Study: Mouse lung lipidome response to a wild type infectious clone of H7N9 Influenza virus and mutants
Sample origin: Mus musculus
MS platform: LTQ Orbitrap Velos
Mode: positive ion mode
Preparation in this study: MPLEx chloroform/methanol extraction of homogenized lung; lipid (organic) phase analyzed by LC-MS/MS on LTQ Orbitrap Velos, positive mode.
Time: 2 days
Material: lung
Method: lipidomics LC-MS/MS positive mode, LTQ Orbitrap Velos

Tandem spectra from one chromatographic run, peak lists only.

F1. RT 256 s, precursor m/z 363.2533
m/z	I(rel) %
99.0916	37
148.9827	18
247.0722	100
265.1595	12
318.2858	4
319.2315	4
327.2892	3
345.1521	25
346.0522	5

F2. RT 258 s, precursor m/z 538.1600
m/z	I(rel) %
149.0449	100
151.0417	21
167.0557	18
223.0636	17
281.0515	83
282.0517	37
283.0486	77
299.0620	89
300.0619	38
301.0594	100
344.9756	15
346.9745	31
361.0251	28
417.0349	98

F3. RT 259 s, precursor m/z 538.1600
m/z	I(rel) %
280.9931	6
282.1005	3
283.0609	11
505.0873	34
520.2822	6
521.1459	100

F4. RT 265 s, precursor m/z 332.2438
m/z	I(rel) %
84.9950	32
144.9691	48
146.0381	11
172.1895	10
255.1097	41
256.1666	29
273.2102	54
274.1499	94
287.3075	21
288.1212	27
291.1837	16
297.3011	10
315.1853	100
316.1017	28

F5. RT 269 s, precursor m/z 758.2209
m/z	I(rel) %
149.0448	72
167.0551	14
184.0730	38
221.0844	46
225.0426	28
239.0943	18
281.0512	86
285.0110	20
299.0618	100
341.0172	59
344.9760	22
355.0707	52
359.0290	72
415.0364	61

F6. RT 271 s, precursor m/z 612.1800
m/z	I(rel) %
149.0446	24
221.0845	28
223.0808	14
239.0953	14
281.0511	15
285.0097	28
286.0097	14
287.0067	23
299.0625	16
301.0603	14
355.0695	69
356.0705	40
357.0677	100
402.9811	14

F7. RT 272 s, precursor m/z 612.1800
m/z	I(rel) %
221.1032	8
280.9936	6
282.0779	4
283.0195	4
355.0525	59
356.0528	29
357.0466	100
371.1674	3
373.2107	7
566.3841	3
579.1942	8
580.2750	3
594.4681	7
595.1652	7

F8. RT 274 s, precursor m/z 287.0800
m/z	I(rel) %
177.1100	100
187.1301	7
193.0930	3
227.1944	8
242.2181	9
245.1276	4
251.1168	7
269.2064	21
270.2736	19

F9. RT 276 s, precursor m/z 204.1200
m/z	I(rel) %
85.1071	9
144.0373	12
145.1013	87
159.1691	4
161.9635	11
163.1764	12
176.1847	13
187.1277	100
188.1736	4

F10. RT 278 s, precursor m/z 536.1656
m/z	I(rel) %
147.0657	4
149.0449	55
167.0555	12
221.0844	11
223.0637	10
225.0432	4
239.0953	5
281.0514	78
299.0620	100
326.9652	6
341.0182	10
344.9764	22
359.0288	13
415.0370	45

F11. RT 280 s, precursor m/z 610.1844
m/z	I(rel) %
149.0449	17
221.0842	30
239.0948	13
266.9991	5
281.0513	15
285.0098	29
299.0620	18
344.9763	5
355.0700	100
400.9854	11
415.0371	9
418.9953	6
425.3272	5

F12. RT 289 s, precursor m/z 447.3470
m/z	I(rel) %
141.0704	58
149.0609	10
288.3575	15
289.1661	100
307.2488	31
343.1344	3
359.2182	4
384.3292	12
402.3022	9
411.1678	4
429.4019	12
430.2263	5
431.0647	67

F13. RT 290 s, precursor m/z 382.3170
m/z	I(rel) %
103.1255	100
175.0266	47
215.2608	6
217.0696	5
301.0386	11
309.0793	5
319.2351	18
337.2041	80
338.0970	6
347.2099	10
350.1863	5
364.2716	65
365.2724	21
365.9806	7

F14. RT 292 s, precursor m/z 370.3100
m/z	I(rel) %
195.0275	25
207.1090	10
293.1359	14
294.9688	8
307.1871	28
311.0535	9
325.2332	100
326.1873	15
328.1611	14
329.0718	52
335.2052	8
352.1908	32
353.1995	40
355.0291	13

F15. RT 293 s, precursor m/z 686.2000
m/z	I(rel) %
341.0782	8
342.0909	5
343.0566	6
355.1087	22
356.0648	7
357.0137	11
371.1374	8
429.0480	46
430.1534	35
431.0682	100
432.1029	6
445.2654	5
641.5111	6
668.5178	5

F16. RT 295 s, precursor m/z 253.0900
m/z	I(rel) %
120.9957	4
137.1140	5
151.0383	7
153.1948	4
165.2073	5
169.1791	6
193.0530	16
195.0290	19
197.1634	6
207.1794	12
211.0341	14
221.0710	7
225.2356	7
235.1459	100

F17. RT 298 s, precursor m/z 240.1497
m/z	I(rel) %
114.1038	7
124.1403	7
152.0765	12
176.0157	6
179.9744	10
181.1464	8
195.0814	70
195.8188	11
198.0850	10
198.9372	13
204.0823	9
208.1483	20
222.1424	100
223.0936	43

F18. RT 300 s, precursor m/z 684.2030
m/z	I(rel) %
149.0449	31
167.0549	6
221.0844	36
225.0429	31
239.0950	17
281.0522	17
285.0100	19
299.0623	17
341.0181	66
355.0699	61
359.0288	100
400.9839	9
418.9963	7
429.0887	38

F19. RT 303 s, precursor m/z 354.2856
m/z	I(rel) %
103.0316	100
175.0446	67
309.2400	16
336.2508	21
337.2151	41

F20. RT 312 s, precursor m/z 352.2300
m/z	I(rel) %
101.0846	3
289.0808	17
307.1363	100
334.2722	14

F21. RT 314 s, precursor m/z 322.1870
m/z	I(rel) %
127.1718	3
276.3399	9
277.0860	100
304.1901	16
305.2355	11

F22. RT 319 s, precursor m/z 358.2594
m/z	I(rel) %
85.0730	24
137.1161	16
155.1102	33
156.1906	38
156.9866	14
198.2428	11
299.3159	16
300.2544	61
303.1145	10
313.0728	12
314.3138	100
317.9188	20
341.2365	96
342.2595	13

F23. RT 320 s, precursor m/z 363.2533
m/z	I(rel) %
99.0615	33
148.8928	24
247.0084	100
265.1211	26
299.9781	8
303.0709	7
318.2882	4
319.1801	4
321.7069	4
327.2447	4
345.1914	28
346.1356	6

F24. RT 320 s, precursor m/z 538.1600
m/z	I(rel) %
149.0450	100
150.0439	14
151.0417	24
167.0553	21
221.0840	17
281.0515	59
282.0516	23
283.0486	76
299.0619	68
300.0627	36
301.0591	88
344.9757	16
346.9747	44
417.0334	30

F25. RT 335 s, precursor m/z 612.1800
m/z	I(rel) %
149.0450	26
221.0844	34
223.0808	17
239.0948	15
281.0518	17
285.0100	28
286.0107	12
287.0067	27
299.0614	16
301.0584	16
355.0699	59
356.0707	37
357.0677	100
402.9826	15

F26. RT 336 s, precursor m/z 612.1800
m/z	I(rel) %
221.1054	4
282.1451	6
283.0882	5
355.0809	55
356.0700	37
357.0372	100
357.8862	3
371.1494	4
373.1144	8
549.3890	4
579.2761	7
594.2385	8
595.1991	11

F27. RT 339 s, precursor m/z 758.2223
m/z	I(rel) %
149.0450	100
184.0734	58
221.0845	48
225.0431	41
239.0948	23
281.0515	84
285.0108	27
299.0623	85
326.9664	16
341.0182	64
344.9766	34
355.0691	24
359.0296	77
415.0373	34

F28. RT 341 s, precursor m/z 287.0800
m/z	I(rel) %
124.9990	3
177.0602	100
205.1040	3
227.1230	5
229.1199	4
242.1494	4
245.1599	10
269.2740	20
270.2274	23

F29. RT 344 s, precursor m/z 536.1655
m/z	I(rel) %
135.0806	4
147.0658	5
149.0451	58
167.0556	11
221.0848	13
223.0638	11
239.0958	7
281.0517	82
299.0624	100
326.9662	6
341.0186	11
344.9768	25
359.0294	16
415.0375	49

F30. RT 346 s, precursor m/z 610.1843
m/z	I(rel) %
149.0449	19
221.0843	31
239.0949	15
266.9989	6
281.0513	15
285.0098	37
299.0620	21
344.9757	7
355.0700	100
400.9850	12
415.0364	8
418.9955	8
425.3263	5

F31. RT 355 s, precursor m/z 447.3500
m/z	I(rel) %
85.0565	19
99.0708	11
141.0780	68
148.9494	7
289.0210	100
307.1536	41
366.2976	5
384.3377	5
401.3678	4
402.2665	8
411.4056	4
429.3423	19
430.3655	5
431.0743	55

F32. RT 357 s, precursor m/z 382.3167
m/z	I(rel) %
103.0451	100
175.1051	58
284.3048	6
316.0029	4
319.2969	14
322.2038	6
323.3805	10
324.2801	6
336.2635	7
337.3257	46
338.2419	5
347.2523	6
364.3987	45
365.4298	24

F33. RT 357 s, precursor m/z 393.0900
m/z	I(rel) %
95.0858	5
98.9845	5
109.1018	5
119.0862	5
151.0156	6
155.0105	25
163.0151	6
175.0157	5
239.0456	4
337.0241	100
393.0870	41

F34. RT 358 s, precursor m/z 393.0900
m/z	I(rel) %
113.1104	9
148.9509	11
151.0783	8
154.9286	56
262.0304	11
280.1637	9
281.1723	15
303.1845	9
330.1776	11
336.9927	100
348.1991	13
361.2898	8
375.1841	82
376.2067	8

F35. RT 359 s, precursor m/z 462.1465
m/z	I(rel) %
381.1970	3
399.2527	8
417.1991	11
444.4825	19
445.1008	100

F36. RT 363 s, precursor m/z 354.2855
m/z	I(rel) %
103.0562	100
175.0523	74
309.2875	7
336.3655	10
337.3168	34

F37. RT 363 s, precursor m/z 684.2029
m/z	I(rel) %
149.0449	32
167.0557	6
221.0844	35
223.0623	7
225.0428	26
239.0948	15
281.0512	16
285.0095	18
299.0616	18
341.0180	58
355.0698	60
359.0286	100
400.9838	13
429.0884	36

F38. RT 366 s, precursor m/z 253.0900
m/z	I(rel) %
135.1073	5
137.1552	8
139.1292	7
151.1320	5
174.9203	5
193.1460	9
195.0621	18
197.1458	13
207.2266	25
211.0306	23
217.1022	22
221.0844	5
235.1393	100
236.0329	7

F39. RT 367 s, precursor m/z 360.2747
m/z	I(rel) %
85.0822	34
145.0018	49
145.9879	17
164.1967	9
182.2009	11
200.1663	10
259.2514	10
284.2272	61
301.2079	21
302.2280	100
303.1588	9
316.1065	39
343.1783	43
343.8788	13

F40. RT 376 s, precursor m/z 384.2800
m/z	I(rel) %
85.1003	19
103.0191	28
163.1229	58
175.1241	21
181.0428	20
187.1222	18
205.1451	17
307.1986	14
325.2351	20
337.3875	22
339.0654	31
366.1748	25
367.2717	15
384.2845	100

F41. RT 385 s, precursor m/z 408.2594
m/z	I(rel) %
97.0425	17
99.1099	15
101.0342	10
114.9846	11
202.1073	13
251.0420	11
295.1437	11
329.2482	11
345.2067	59
348.3325	9
363.1861	100
372.2718	14
390.2004	81
391.2705	20

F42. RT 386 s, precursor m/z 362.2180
m/z	I(rel) %
99.0511	46
148.9381	21
233.1842	4
247.0625	100
261.1125	4
265.0883	22
289.1519	4
300.2536	6
305.2460	5
318.1957	7
321.9965	3
327.3179	6
345.2257	34
346.1693	11

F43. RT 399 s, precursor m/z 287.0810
m/z	I(rel) %
143.1265	4
177.0365	100
177.9593	9
187.0457	4
205.0086	11
213.0966	4
225.0279	3
227.1360	7
229.0477	3
231.0916	8
245.2544	5
269.1572	37
270.2403	26

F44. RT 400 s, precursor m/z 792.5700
m/z	I(rel) %
605.5562	16
606.6348	19
607.5858	100
651.6280	9
774.5758	6

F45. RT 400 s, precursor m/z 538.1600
m/z	I(rel) %
149.0449	99
151.0415	25
167.0556	23
221.0849	19
281.0515	75
282.0509	28
283.0485	87
299.0619	100
300.0621	43
301.0591	98
343.0145	15
346.9742	40
361.0271	20
417.0352	72

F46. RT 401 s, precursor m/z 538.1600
m/z	I(rel) %
281.0441	9
281.9519	5
283.0016	14
505.0856	39
520.4288	15
521.1557	100

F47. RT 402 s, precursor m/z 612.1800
m/z	I(rel) %
149.0448	72
221.0839	66
223.0806	22
239.0952	24
281.0511	22
285.0097	83
286.0092	35
287.0067	74
299.0615	30
301.0601	23
355.0696	54
356.0707	34
357.0674	100
402.9818	26

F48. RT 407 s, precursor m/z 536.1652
m/z	I(rel) %
147.0657	4
149.0450	64
167.0555	12
221.0843	13
223.0636	10
225.0429	5
239.0948	7
281.0514	80
299.0621	100
326.9661	7
341.0180	10
344.9765	26
359.0287	16
415.0370	41

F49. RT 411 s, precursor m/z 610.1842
m/z	I(rel) %
149.0450	47
167.0556	9
221.0844	56
225.0429	7
239.0950	27
266.9990	15
281.0515	28
285.0099	100
299.0621	46
344.9763	14
355.0699	73
400.9849	24
415.0361	4
418.9948	13

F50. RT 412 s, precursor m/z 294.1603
m/z	I(rel) %
123.0812	2
147.0438	2
162.8396	2
222.8270	2
223.1227	3
225.8733	2
235.8943	4
270.9058	3
274.3041	2
294.1599	100

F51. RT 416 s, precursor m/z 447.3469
m/z	I(rel) %
141.0558	83
149.0847	7
289.2007	100
307.1244	33
384.2289	6
388.8626	4
401.9620	11
411.4873	4
429.2185	17
430.3929	11
431.1307	77
432.3633	4

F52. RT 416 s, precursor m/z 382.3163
m/z	I(rel) %
103.0755	100
180.1440	6
210.8690	6
227.1661	6
264.0174	6
304.1449	5
327.9673	7
330.2512	32
382.3197	9

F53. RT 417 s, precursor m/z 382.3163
m/z	I(rel) %
103.0614	100
123.0497	3
175.0193	49
231.2020	3
252.1122	3
284.3106	4
322.2366	5
330.2043	4
337.2285	36
338.0759	3
346.2275	6
347.2897	22
364.2039	42
365.3115	25

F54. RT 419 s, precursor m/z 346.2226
m/z	I(rel) %
112.9863	74
283.1430	9
301.0794	100
301.9599	3
328.1703	8
329.1681	14

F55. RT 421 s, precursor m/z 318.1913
m/z	I(rel) %
113.0775	16
213.2671	4
255.2362	10
273.1968	10
301.1678	100

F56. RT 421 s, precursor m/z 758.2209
m/z	I(rel) %
149.0449	68
167.0555	17
184.0733	68
221.0839	38
225.0430	41
239.0946	15
281.0515	79
285.0096	17
299.0620	100
341.0180	56
344.9765	24
355.0706	42
359.0288	81
415.0371	60

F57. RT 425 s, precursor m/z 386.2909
m/z	I(rel) %
84.9989	15
109.0629	15
144.9856	17
165.1121	23
183.0918	43
189.1447	9
207.2440	10
243.2366	6
323.2803	28
327.2858	34
341.1862	51
368.2472	15
369.3133	8
386.2942	100

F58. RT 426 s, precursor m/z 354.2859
m/z	I(rel) %
103.0470	100
175.0844	70
309.3609	9
336.3583	10
337.2245	42

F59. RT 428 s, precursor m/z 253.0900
m/z	I(rel) %
151.1451	5
153.2008	4
165.1300	4
177.1409	6
193.1320	3
195.0020	23
197.1855	7
207.1371	5
211.1029	31
217.1461	23
221.0382	5
235.1683	100

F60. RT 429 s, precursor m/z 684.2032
m/z	I(rel) %
149.0448	48
167.0555	9
221.0840	39
225.0429	37
239.0947	16
281.0513	14
285.0098	32
299.0607	18
324.9868	11
341.0178	64
355.0697	29
359.0286	100
400.9842	12
418.9963	9

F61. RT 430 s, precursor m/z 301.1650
m/z	I(rel) %
156.8541	3
240.2320	100
278.8020	5
283.0789	9
296.8097	4

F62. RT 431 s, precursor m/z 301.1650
m/z	I(rel) %
123.1665	6
137.1511	4
173.1279	12
197.1006	4
240.2730	100
255.2112	17
256.2770	13
256.9787	13
259.1163	5
259.9692	20
265.2498	5
269.1965	9
283.2071	63
284.1694	25

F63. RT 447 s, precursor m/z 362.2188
m/z	I(rel) %
99.1097	46
148.9039	24
233.1935	12
247.0498	100
265.1097	20
281.0193	6
300.1162	5
303.1138	11
305.2826	10
315.1161	5
318.2594	6
321.3359	5
345.2421	30
346.2264	7

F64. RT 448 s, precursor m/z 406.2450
m/z	I(rel) %
97.0596	12
100.1052	29
113.1026	13
157.1129	21
183.0898	12
212.0710	40
276.1965	51
325.1257	27
343.1972	39
345.9075	30
360.6762	20
361.3125	52
388.2139	100
389.2325	48

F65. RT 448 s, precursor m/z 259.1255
m/z	I(rel) %
137.1510	2
189.0341	4
194.8673	2
198.8993	2
203.0620	38
216.9120	3
217.8852	6
227.1824	4
234.9015	4
235.8972	11
236.8795	10
241.1594	4
254.8904	5
259.1252	100

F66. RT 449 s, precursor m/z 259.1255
m/z	I(rel) %
104.0207	19
151.0987	13
163.0002	10
185.0730	13
198.9831	53
201.2444	10
203.1838	16
213.0577	23
215.8226	12
218.0577	50
227.2380	100
231.1533	21
241.1043	97
242.0408	62

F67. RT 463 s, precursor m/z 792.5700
m/z	I(rel) %
605.6572	18
606.6484	19
607.6393	100
651.6844	10
774.6683	6

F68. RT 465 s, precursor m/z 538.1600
m/z	I(rel) %
149.0449	100
151.0414	30
167.0553	33
221.0835	15
281.0513	58
282.0513	33
283.0482	73
299.0616	81
300.0625	39
301.0587	85
344.9753	22
346.9743	40
361.0267	22
417.0344	26

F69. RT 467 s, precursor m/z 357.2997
m/z	I(rel) %
113.1272	14
115.0069	52
132.9767	23
226.9713	18
245.1016	100
257.1351	5
269.0477	7
294.3070	5
297.1675	5
298.3404	5
301.2074	6
312.2592	16
339.2077	25
340.1824	15

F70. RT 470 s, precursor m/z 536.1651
m/z	I(rel) %
147.0658	5
149.0450	64
167.0555	11
221.0845	12
223.0637	10
225.0426	5
239.0950	6
281.0515	77
299.0622	100
326.9661	7
341.0182	11
344.9767	27
359.0290	15
415.0372	41

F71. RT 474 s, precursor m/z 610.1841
m/z	I(rel) %
149.0450	50
167.0555	10
221.0842	56
225.0429	6
239.0948	27
266.9989	15
281.0514	32
285.0098	100
299.0619	43
344.9767	13
355.0699	79
400.9848	26
415.0366	5
418.9952	17

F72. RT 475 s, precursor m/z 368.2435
m/z	I(rel) %
107.0864	10
158.0205	8
183.1850	18
248.0517	8
296.9166	8
349.3206	100
350.3254	78

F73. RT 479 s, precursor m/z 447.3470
m/z	I(rel) %
99.1133	6
141.0750	36
149.0231	4
289.0595	49
307.1819	22
343.0567	3
384.1852	5
391.1233	100
392.1508	7
429.3683	10
430.4295	7
431.1012	25

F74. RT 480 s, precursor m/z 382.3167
m/z	I(rel) %
103.0476	100
175.0489	39
284.2946	3
322.1197	3
337.1779	24
346.3017	4
347.2100	3
364.3156	21
365.3444	24

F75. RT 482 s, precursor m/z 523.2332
m/z	I(rel) %
338.3570	20
339.2730	16
351.3024	10
456.8326	12
459.2720	13
460.3394	30
462.6991	11
465.2466	95
478.2430	31
491.5569	13
504.2298	48
505.3339	100
506.3743	31
514.4424	12

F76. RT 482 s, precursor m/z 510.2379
m/z	I(rel) %
184.0733	3
331.1310	51
369.1832	9
377.0917	26
387.1938	72
409.1182	28
433.1542	100
465.1803	69

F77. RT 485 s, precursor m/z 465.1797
m/z	I(rel) %
258.9732	4
331.1945	4
387.2082	66
409.1310	34
433.2148	100
434.1484	4
447.2074	7
448.1782	7

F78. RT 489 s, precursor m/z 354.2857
m/z	I(rel) %
103.0275	100
175.0512	73
309.1962	7
336.1650	9
337.1900	35

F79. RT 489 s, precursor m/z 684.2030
m/z	I(rel) %
149.0450	32
221.0844	45
225.0431	30
239.0952	18
281.0513	15
285.0101	23
299.0617	16
341.0182	79
355.0699	73
359.0289	100
400.9851	11
418.9967	9
429.0893	34
475.0039	8

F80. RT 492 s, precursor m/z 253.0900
m/z	I(rel) %
111.0758	7
133.0217	4
157.1697	4
169.0455	4
177.0704	6
193.0929	12
195.0967	23
197.1718	11
207.2278	10
211.0830	36
217.2038	15
221.1691	4
235.1752	100
236.2643	4

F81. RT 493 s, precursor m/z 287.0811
m/z	I(rel) %
177.0536	100
204.9997	5
225.9381	4
227.1649	15
228.0062	5
231.1800	7
241.1149	4
242.1301	12
243.2432	5
245.1898	4
269.2146	46
270.2734	8

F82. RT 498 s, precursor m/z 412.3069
m/z	I(rel) %
85.0642	17
103.0970	15
120.9874	18
135.0828	16
145.0973	31
191.1840	86
205.0624	23
209.1375	18
215.1837	18
335.3376	20
349.2587	37
367.2657	100
394.2582	57
395.1672	20

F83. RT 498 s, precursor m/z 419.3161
m/z	I(rel) %
96.0559	4
99.8906	3
149.0234	43
168.1270	4
189.0310	26
245.0935	100
265.2573	5
301.1566	12
314.2421	4
331.1223	6
357.7737	4

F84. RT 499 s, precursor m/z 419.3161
m/z	I(rel) %
85.0609	9
127.0255	61
148.9966	16
245.0663	15
265.2236	8
275.0571	100
293.1763	38
301.1941	48
356.1549	9
359.0647	8
363.1351	9
374.1695	18
401.1208	27
402.0964	10

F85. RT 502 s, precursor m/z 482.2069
m/z	I(rel) %
123.0306	13
297.3608	10
368.0494	9
385.1270	11
408.2577	13
418.7864	10
419.4129	23
422.3954	10
426.2268	9
437.2956	93
454.6508	13
464.2093	68
465.2155	100
473.7353	19

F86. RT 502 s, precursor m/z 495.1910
m/z	I(rel) %
127.0154	9
179.0468	12
181.0259	31
195.0417	11
209.0573	7
227.0473	6
255.1702	7
257.0580	3
283.1095	19
313.1200	58
369.1830	92
383.0663	5
439.1282	100
495.1904	75

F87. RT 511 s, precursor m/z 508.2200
m/z	I(rel) %
122.0309	10
361.3457	3
420.3548	3
421.3001	19
427.3629	6
445.3552	10
448.2256	5
450.4519	4
463.1801	100
464.2478	3
465.5027	6
490.2455	16
491.3973	6

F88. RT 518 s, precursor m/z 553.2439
m/z	I(rel) %
350.3346	6
419.2517	8
455.4570	12
465.1786	19
466.2667	11
472.3680	10
493.1191	11
495.2153	100
507.5130	11
508.3679	17
509.3523	11
517.6952	10
535.3269	54
536.3171	8

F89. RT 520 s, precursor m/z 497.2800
m/z	I(rel) %
111.0992	12
371.1251	17
401.2834	30
419.2041	100
434.3197	12
440.1420	16
441.2603	56
442.0613	12
447.2478	17
452.3510	25
465.2138	36
479.3382	60
480.3218	20
488.9846	14

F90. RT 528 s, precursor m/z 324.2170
m/z	I(rel) %
264.2616	7
266.0822	5
279.0838	100
279.8337	8
288.3085	5
306.2312	47
307.1747	27

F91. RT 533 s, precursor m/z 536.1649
m/z	I(rel) %
147.0657	5
149.0449	59
167.0554	12
184.0733	8
221.0844	12
223.0635	11
239.0947	6
281.0513	81
299.0620	100
326.9657	7
341.0181	10
344.9762	28
359.0289	15
415.0368	41
